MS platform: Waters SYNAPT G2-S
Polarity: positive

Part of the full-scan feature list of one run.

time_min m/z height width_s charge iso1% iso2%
17.20 432.171 2.7e2 9 - - -
17.23 275.091 4.0e2 59 - - -
17.23 374.372 3.7e2 42 - - -
17.23 300.213 3.4e2 5 - - -
17.23 165.111 3.4e2 79 - - -
17.23 360.327 3.4e2 12 - - -
17.23 741.485 2.9e2 20 - - -
17.25 296.127 4.3e2 17 - - -
17.25 275.046 4.1e2 18 - - -
17.25 703.535 4.1e2 12 - - -
17.25 664.449 3.4e2 6 - - -
17.26 291.990 4.0e2 29 - - -
17.26 364.137 3.9e2 19 - - -
17.26 297.042 3.7e2 27 - - -
17.26 183.191 3.4e2 15 - - -
17.26 704.537 3.3e2 10 - - -
17.28 422.468 5.2e2 13 - - -
17.28 352.104 5.0e2 15 - - -
17.28 416.108 4.0e2 25 - - -
17.28 227.107 3.7e2 13 - - -
17.28 430.434 3.6e2 24 - - -
17.28 405.097 3.5e2 7 - - -
17.28 579.120 3.1e2 8 - - -
17.28 719.522 2.9e2 9 - - -
17.30 333.058 5.0e2 27 - - -
17.30 424.199 4.0e2 15 - - -
17.30 637.458 4.0e2 23 - - -
17.30 373.116 3.6e2 28 - - -
17.30 371.059 2.9e2 24 - - -
17.32 379.133 4.8e2 20 - - -
17.32 365.151 3.7e2 9 - - -
17.32 229.046 2.8e2 10 - - -
17.32 580.286 2.8e2 16 - - -
17.33 342.014 5.7e2 44 - - -
17.33 129.101 5.3e2 26 - - -
17.33 310.198 4.7e2 19 - - -
17.33 152.105 4.1e2 7 - - -
17.33 639.267 3.7e2 27 - - -
17.33 704.529 3.7e2 25 - - -
17.33 240.060 3.6e2 6 - - -
17.33 363.306 2.8e2 33 - - -
17.35 387.093 4.4e2 27 - - -
17.35 403.407 3.7e2 47 - - -
17.35 178.131 3.5e2 52 - - -
17.35 375.071 3.2e2 21 - - -
17.35 409.179 3.0e2 10 - - -
17.37 424.196 5.6e2 22 - - -
17.37 492.179 3.6e2 57 - - -
17.37 277.047 3.6e2 48 - - -
17.37 275.043 3.1e2 17 - - -
17.37 663.441 2.8e2 14 - - -
17.37 523.593 2.8e2 20 - - -
17.38 217.102 5.1e2 63 - - -
17.38 305.058 3.1e2 7 - - -
17.38 618.337 3.1e2 7 - - -
17.40 404.092 5.6e2 33 - - -
17.40 209.169 5.0e2 14 - - -
17.40 637.295 4.6e2 29 - - -
17.40 644.485 3.4e2 14 - - -
17.40 431.077 2.9e2 7 - - -
17.40 277.099 2.8e2 9 - - -
17.42 332.351 4.3e2 10 - - -
17.42 542.562 3.9e2 7 - - -
17.44 474.459 5.4e2 31 - - -
17.44 388.061 5.3e2 66 - - -
17.44 230.137 5.1e2 11 - - -
17.44 529.508 3.9e2 58 - - -
17.45 250.104 2.8e2 16 - - -
17.45 125.106 2.7e2 8 - - -
17.47 352.105 5.4e2 24 - - -
17.47 751.222 3.6e2 72 - - -
17.47 199.178 3.5e2 17 - - -
17.47 793.661 3.1e2 12 - - -
17.47 349.126 2.9e2 8 - - -
17.47 652.559 2.9e2 8 - - -
17.50 707.582 5.0e2 11 - - -
17.50 305.060 3.5e2 23 - - -
17.52 615.170 4.3e2 35 - - -
17.52 343.988 3.7e2 17 - - -
17.52 365.152 2.8e2 10 - - -
17.52 400.076 2.8e2 14 - - -
17.53 705.603 4.6e2 8 - - -
17.53 381.245 3.6e2 64 - - -
17.53 845.688 3.2e2 15 - - -
17.53 195.183 3.1e2 28 - - -
17.53 252.120 2.8e2 18 - - -
17.55 332.053 4.9e2 15 - - -
17.55 725.510 4.4e2 44 - - -
17.55 333.052 3.5e2 9 - - -
17.55 727.219 3.2e2 10 - - -
17.55 403.407 3.0e2 13 - - -
17.55 209.162 3.0e2 21 - - -
17.55 600.458 2.9e2 9 - - -
17.55 721.494 2.8e2 17 - - -
17.57 692.588 5.1e2 11 - - -
17.57 161.024 2.9e2 8 - - -
17.57 252.167 2.8e2 10 - - -
17.58 519.129 5.6e2 5 - - -
17.58 570.594 5.1e2 6 - - -
17.58 424.159 3.4e2 20 - - -
